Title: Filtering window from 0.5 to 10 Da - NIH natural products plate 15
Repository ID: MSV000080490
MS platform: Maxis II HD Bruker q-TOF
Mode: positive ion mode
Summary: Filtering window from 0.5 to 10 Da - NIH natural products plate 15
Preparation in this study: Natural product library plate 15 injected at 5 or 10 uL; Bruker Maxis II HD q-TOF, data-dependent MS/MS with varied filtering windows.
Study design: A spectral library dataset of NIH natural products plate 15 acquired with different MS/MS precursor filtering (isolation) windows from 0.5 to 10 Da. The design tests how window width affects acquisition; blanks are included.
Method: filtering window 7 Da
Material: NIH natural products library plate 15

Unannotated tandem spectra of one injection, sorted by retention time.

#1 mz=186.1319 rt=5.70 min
m/z 163.1149 → 999; 145.1049 → 674; 127.0950 → 403; 141.9590 → 218; 164.1157 → 136; 146.1051 → 133; 186.1319 → 121; 181.1230 → 119; 159.9694 → 80; 75.0264 → 71

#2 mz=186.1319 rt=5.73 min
m/z 163.1161 → 999; 145.1049 → 702; 127.0931 → 420; 141.9610 → 234; 181.1243 → 145; 186.1335 → 115; 164.1185 → 89; 99.0611 → 81; 89.0430 → 71; 97.9920 → 69

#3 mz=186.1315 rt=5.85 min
m/z 163.1160 → 999; 145.1048 → 697; 127.0930 → 371; 186.1311 → 200; 109.1004 → 157; 181.1254 → 117; 141.9575 → 112; 164.1176 → 96; 75.0263 → 86; 146.1072 → 82

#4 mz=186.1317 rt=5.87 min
m/z 163.1151 → 999; 145.1048 → 709; 127.0935 → 437; 141.9587 → 254; 186.1326 → 206; 164.1166 → 124; 181.1251 → 103; 75.0260 → 95; 146.1088 → 83; 97.9695 → 73

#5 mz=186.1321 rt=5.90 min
m/z 163.1157 → 999; 145.1044 → 648; 127.0937 → 506; 164.1175 → 194; 141.9598 → 178; 186.1318 → 143; 183.1339 → 129; 146.1078 → 105; 159.9690 → 90; 99.0615 → 79

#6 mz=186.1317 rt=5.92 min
m/z 163.1150 → 999; 145.1053 → 752; 127.0942 → 417; 141.9586 → 193; 164.1176 → 140; 186.1326 → 126; 159.9707 → 66; 146.1051 → 61; 181.1251 → 59; 61.0117 → 59

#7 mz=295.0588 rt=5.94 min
m/z 295.0596 → 999; 257.2481 → 607; 293.1347 → 328; 235.0971 → 264; 120.0799 → 239; 101.0007 → 170; 255.0649 → 162; 221.1159 → 136; 281.0778 → 133; 215.0964 → 122

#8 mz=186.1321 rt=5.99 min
m/z 163.1148 → 999; 145.1043 → 874; 127.0941 → 539; 186.1313 → 181; 141.9586 → 145; 159.9688 → 138; 164.1169 → 134; 146.1073 → 124; 99.0625 → 123; 181.1266 → 107

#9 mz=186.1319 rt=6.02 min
m/z 163.1153 → 999; 145.1055 → 784; 127.0941 → 422; 141.9583 → 177; 186.1299 → 164; 146.1072 → 101; 164.1180 → 99; 181.1266 → 98; 159.9713 → 90; 99.0624 → 81

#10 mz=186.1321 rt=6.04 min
m/z 163.1149 → 999; 145.1046 → 747; 127.0939 → 574; 164.1171 → 152; 186.1310 → 151; 141.9581 → 137; 181.1254 → 93; 146.1066 → 85; 128.0933 → 80; 89.0410 → 76

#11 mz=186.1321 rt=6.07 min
m/z 163.1156 → 999; 145.1043 → 650; 127.0936 → 443; 141.9577 → 131; 164.1180 → 127; 186.1316 → 114; 181.1233 → 91; 89.0431 → 73; 61.0111 → 69; 159.9693 → 68

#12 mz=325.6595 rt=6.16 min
m/z 325.6557 → 999; 246.9356 → 138; 285.2793 → 124; 248.9284 → 116; 123.0463 → 93; 264.9488 → 87; 267.2706 → 67; 162.9782 → 66; 147.0526 → 65; 311.1809 → 63

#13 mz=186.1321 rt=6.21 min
m/z 163.1149 → 999; 145.1049 → 784; 127.0940 → 443; 164.1157 → 149; 186.1309 → 140; 141.9591 → 124; 181.1253 → 102; 75.0265 → 92; 113.9637 → 77; 159.9714 → 76

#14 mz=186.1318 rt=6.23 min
m/z 163.1150 → 999; 145.1046 → 755; 127.0938 → 409; 186.1311 → 157; 141.9593 → 121; 164.1164 → 115; 146.1078 → 113; 75.0262 → 97; 181.1261 → 85; 128.0958 → 67

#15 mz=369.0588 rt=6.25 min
m/z 369.0600 → 999; 367.2013 → 303; 348.1227 → 239; 176.0723 → 174; 291.1016 → 154; 258.1091 → 147; 86.0971 → 145; 192.0651 → 143; 163.0376 → 135; 292.1065 → 108

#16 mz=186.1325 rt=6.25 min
m/z 163.1148 → 999; 145.1045 → 779; 127.0944 → 354; 186.1317 → 180; 164.1181 → 167; 141.9591 → 109; 146.1048 → 80; 75.0267 → 76; 181.1267 → 72; 89.0409 → 69

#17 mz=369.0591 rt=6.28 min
m/z 369.0568 → 999; 227.0719 → 813; 293.1710 → 460; 230.9548 → 340; 201.1066 → 334; 329.0351 → 297; 347.0373 → 267; 367.1643 → 266; 177.0592 → 253; 288.1306 → 246

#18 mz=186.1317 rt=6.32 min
m/z 163.1149 → 999; 145.1038 → 713; 127.0933 → 478; 186.1307 → 177; 164.1178 → 152; 141.9575 → 124; 181.1267 → 88; 146.1072 → 86; 128.0968 → 79; 61.0117 → 66

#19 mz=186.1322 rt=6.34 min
m/z 163.1147 → 999; 145.1048 → 736; 127.0941 → 463; 186.1308 → 200; 141.9583 → 145; 164.1174 → 110; 181.1256 → 107; 75.0259 → 103; 99.0622 → 75; 146.1057 → 72

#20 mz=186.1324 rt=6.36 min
m/z 163.1151 → 999; 145.1046 → 824; 127.0946 → 454; 181.1260 → 142; 164.1156 → 121; 141.9581 → 120; 75.0262 → 119; 186.1302 → 117; 146.1057 → 90; 128.0943 → 73

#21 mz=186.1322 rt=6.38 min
m/z 163.1151 → 999; 145.1054 → 802; 127.0940 → 450; 186.1317 → 171; 141.9581 → 134; 164.1172 → 131; 181.1260 → 109; 146.1072 → 97; 99.0622 → 79; 79.0212 → 73

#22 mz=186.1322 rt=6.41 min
m/z 163.1154 → 999; 145.1046 → 766; 127.0939 → 403; 164.1176 → 145; 186.1315 → 138; 181.1250 → 123; 141.9593 → 117; 75.0271 → 102; 146.1049 → 96; 165.1149 → 94

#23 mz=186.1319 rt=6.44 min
m/z 163.1149 → 999; 145.1047 → 716; 127.0941 → 451; 186.1325 → 130; 181.1263 → 118; 141.9607 → 114; 164.1175 → 109; 75.0272 → 100; 146.1057 → 66; 165.1138 → 63

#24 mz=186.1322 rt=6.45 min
m/z 163.1153 → 999; 145.1046 → 839; 127.0937 → 422; 186.1305 → 161; 75.0273 → 117; 141.9579 → 117; 164.1170 → 109; 146.1059 → 104; 61.0115 → 96; 79.0211 → 77

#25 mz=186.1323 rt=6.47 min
m/z 163.1148 → 999; 145.1050 → 773; 127.0935 → 475; 186.1304 → 183; 164.1171 → 140; 141.9583 → 91; 181.1234 → 84; 61.0113 → 70; 75.0264 → 68; 146.1065 → 66

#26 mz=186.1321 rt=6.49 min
m/z 163.1149 → 999; 145.1046 → 790; 127.0942 → 515; 186.1298 → 120; 146.1064 → 118; 141.9593 → 113; 164.1176 → 112; 99.0622 → 109; 61.0112 → 95; 181.1247 → 84

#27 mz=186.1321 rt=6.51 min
m/z 163.1148 → 999; 145.1048 → 726; 127.0937 → 486; 186.1311 → 150; 164.1167 → 121; 141.9585 → 116; 181.1261 → 97; 99.0622 → 95; 75.0267 → 95; 61.0110 → 70

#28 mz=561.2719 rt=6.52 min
m/z 415.2097 → 999; 397.2011 → 886; 416.2146 → 249; 257.1549 → 220; 398.2025 → 185; 379.1886 → 181; 519.4909 → 135; 361.1791 → 117; 528.4954 → 91; 380.1980 → 70

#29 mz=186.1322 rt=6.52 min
m/z 163.1154 → 999; 145.1041 → 738; 127.0935 → 387; 164.1183 → 165; 141.9583 → 156; 186.1310 → 143; 75.0262 → 123; 181.1256 → 114; 146.1063 → 113; 79.0217 → 87

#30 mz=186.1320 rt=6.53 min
m/z 163.1146 → 999; 145.1044 → 845; 127.0944 → 494; 186.1312 → 214; 164.1172 → 141; 141.9597 → 106; 75.0270 → 100; 181.1261 → 95; 61.0114 → 86; 99.0619 → 58

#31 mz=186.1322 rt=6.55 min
m/z 163.1155 → 999; 145.1053 → 808; 127.0941 → 527; 186.1325 → 183; 164.1154 → 120; 181.1264 → 113; 146.1062 → 101; 141.9584 → 97; 75.0268 → 72; 61.0114 → 67

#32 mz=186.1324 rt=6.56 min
m/z 163.1149 → 999; 145.1045 → 913; 127.0946 → 484; 164.1179 → 194; 186.1296 → 190; 141.9588 → 129; 146.1048 → 126; 181.1259 → 114; 75.0265 → 100; 61.0117 → 85

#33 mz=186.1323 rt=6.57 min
m/z 163.1155 → 999; 145.1047 → 711; 127.0938 → 364; 186.1325 → 172; 141.9590 → 123; 146.1059 → 105; 75.0267 → 95; 181.1264 → 89; 164.1187 → 83; 99.0628 → 73

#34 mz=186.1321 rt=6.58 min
m/z 163.1153 → 999; 145.1045 → 666; 127.0941 → 451; 186.1315 → 160; 164.1162 → 131; 141.9591 → 128; 146.1066 → 93; 181.1250 → 92; 75.0261 → 81; 165.1132 → 52

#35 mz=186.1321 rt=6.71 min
m/z 163.1153 → 999; 145.1044 → 727; 127.0940 → 403; 164.1166 → 173; 186.1319 → 140; 146.1063 → 113; 141.9591 → 102; 181.1273 → 101; 75.0274 → 69; 99.0633 → 68

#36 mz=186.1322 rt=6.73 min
m/z 163.1148 → 999; 145.1047 → 690; 127.0932 → 425; 141.9583 → 223; 164.1166 → 178; 181.1255 → 178; 186.1297 → 152; 159.9681 → 150; 146.1080 → 136; 113.9623 → 105

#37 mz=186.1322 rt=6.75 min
m/z 163.1155 → 999; 145.1052 → 753; 127.0943 → 475; 141.9604 → 335; 159.9689 → 169; 164.1160 → 131; 186.1300 → 126; 146.1088 → 121; 97.9689 → 113; 113.9622 → 99

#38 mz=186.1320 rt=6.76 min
m/z 163.1154 → 999; 145.1042 → 968; 127.0932 → 486; 141.9569 → 379; 181.1295 → 149; 186.1307 → 142; 159.9689 → 132; 61.0122 → 107; 97.9690 → 107; 113.9629 → 95

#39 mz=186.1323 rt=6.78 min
m/z 163.1158 → 999; 145.1045 → 782; 141.9590 → 622; 127.0926 → 600; 164.1185 → 203; 186.1316 → 152; 159.9689 → 150; 113.9644 → 129; 146.1050 → 117; 75.0264 → 102

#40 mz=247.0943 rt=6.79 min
m/z 247.0958 → 999; 186.9284 → 516; 168.9166 → 362; 245.1031 → 188; 170.9135 → 181; 244.2089 → 166; 245.0738 → 134; 189.0545 → 126; 170.9545 → 111; 188.9278 → 99

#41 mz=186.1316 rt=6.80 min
m/z 145.1038 → 999; 163.1155 → 983; 141.9582 → 501; 127.0931 → 482; 186.1311 → 195; 146.1075 → 181; 159.9722 → 181; 164.1182 → 180; 113.9646 → 180; 61.0124 → 148

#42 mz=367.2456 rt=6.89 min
m/z 367.2441 → 999; 175.0762 → 60; 299.0887 → 55; 163.0377 → 51; 365.2295 → 50; 275.1270 → 46; 365.1334 → 44; 279.1912 → 34; 331.1572 → 32; 101.0031 → 26

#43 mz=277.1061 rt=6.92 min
m/z 277.1030 → 999; 149.0239 → 652; 275.1576 → 115; 263.1729 → 102; 221.1509 → 89; 179.1054 → 87; 261.1465 → 83; 181.0856 → 82; 275.2060 → 77; 275.0450 → 71

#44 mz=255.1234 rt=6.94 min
m/z 181.0865 → 999; 223.0953 → 309; 178.9470 → 138; 182.0902 → 86; 252.1430 → 61; 197.9725 → 59; 196.9586 → 54; 121.1015 → 51; 97.1022 → 44; 195.1039 → 42

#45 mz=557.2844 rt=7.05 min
m/z 290.1368 → 999; 291.1413 → 152; 136.9751 → 107; 528.4972 → 91; 519.4910 → 89

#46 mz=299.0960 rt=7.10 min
m/z 299.0952 → 999; 284.0690 → 219; 266.0584 → 124; 238.0635 → 47; 285.0717 → 37; 267.0622 → 26

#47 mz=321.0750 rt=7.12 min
m/z 321.0723 → 999; 306.0499 → 222; 307.0538 → 33; 162.9729 → 19; 240.9865 → 11; 180.9816 → 9

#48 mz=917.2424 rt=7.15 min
m/z 321.0720 → 999; 322.0752 → 209; 619.1678 → 40

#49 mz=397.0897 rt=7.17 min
m/z 397.0863 → 999; 321.0726 → 657; 355.0430 → 252; 322.0746 → 170; 181.0833 → 71; 163.0365 → 59; 153.0551 → 53; 275.0351 → 53; 125.0623 → 50; 373.0530 → 50

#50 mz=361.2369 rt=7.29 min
m/z 361.2337 → 999; 359.1126 → 432

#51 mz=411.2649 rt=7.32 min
m/z 411.2640 → 999; 150.1269 → 227; 105.0718 → 76; 130.0854 → 66; 163.0407 → 48; 131.0499 → 30; 151.1269 → 30; 216.1374 → 28; 262.1423 → 28; 112.0746 → 27

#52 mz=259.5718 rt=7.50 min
m/z 257.0676 → 999; 248.0686 → 441; 257.2471 → 327; 257.1428 → 289; 178.9447 → 127; 249.0621 → 104; 59.0493 → 94; 83.0899 → 91; 239.0586 → 90; 69.0313 → 84

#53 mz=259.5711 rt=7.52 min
m/z 257.2456 → 999; 257.0681 → 923; 248.0625 → 807; 178.9423 → 706; 179.9688 → 437; 257.1376 → 399; 196.9613 → 296; 197.9670 → 210; 101.0044 → 206; 239.0628 → 202

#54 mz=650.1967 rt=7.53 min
m/z 443.1305 → 999; 573.0927 → 300; 440.1219 → 272; 513.0908 → 242; 444.1384 → 213; 574.0978 → 195; 571.1008 → 79; 231.0845 → 68; 165.0927 → 68; 573.2091 → 61

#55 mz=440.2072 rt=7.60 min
m/z 368.1496 → 999; 440.2054 → 345; 369.1523 → 224; 312.0868 → 161; 313.0888 → 51; 394.2059 → 44; 364.1528 → 41

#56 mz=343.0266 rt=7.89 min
m/z 343.0250 → 999; 325.2366 → 690; 326.2409 → 165; 113.0606 → 79; 340.1526 → 73; 307.2241 → 67; 289.2168 → 47; 137.1315 → 36; 195.1764 → 34; 177.1646 → 32

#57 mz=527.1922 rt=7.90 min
m/z 299.0906 → 999; 195.0646 → 507; 327.0842 → 404; 359.1127 → 239; 300.0993 → 216; 219.0651 → 209; 271.0974 → 207; 367.1165 → 136; 328.0874 → 128; 331.1191 → 122

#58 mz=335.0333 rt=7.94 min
m/z 303.0056 → 999; 305.0038 → 335; 317.0803 → 324; 304.0094 → 170; 306.0067 → 61; 318.0853 → 49

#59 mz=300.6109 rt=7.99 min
m/z 179.1089 → 999; 229.0803 → 831; 238.0852 → 763; 281.1532 → 526; 151.1116 → 506; 239.1051 → 476; 299.0913 → 421; 263.1637 → 324; 98.9749 → 299; 197.1160 → 244

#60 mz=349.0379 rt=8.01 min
m/z 317.0113 → 999; 349.0370 → 198; 318.0157 → 195; 347.1492 → 128; 347.1773 → 76; 335.0175 → 62; 215.1082 → 54; 347.0746 → 48; 243.0974 → 47; 319.0084 → 44
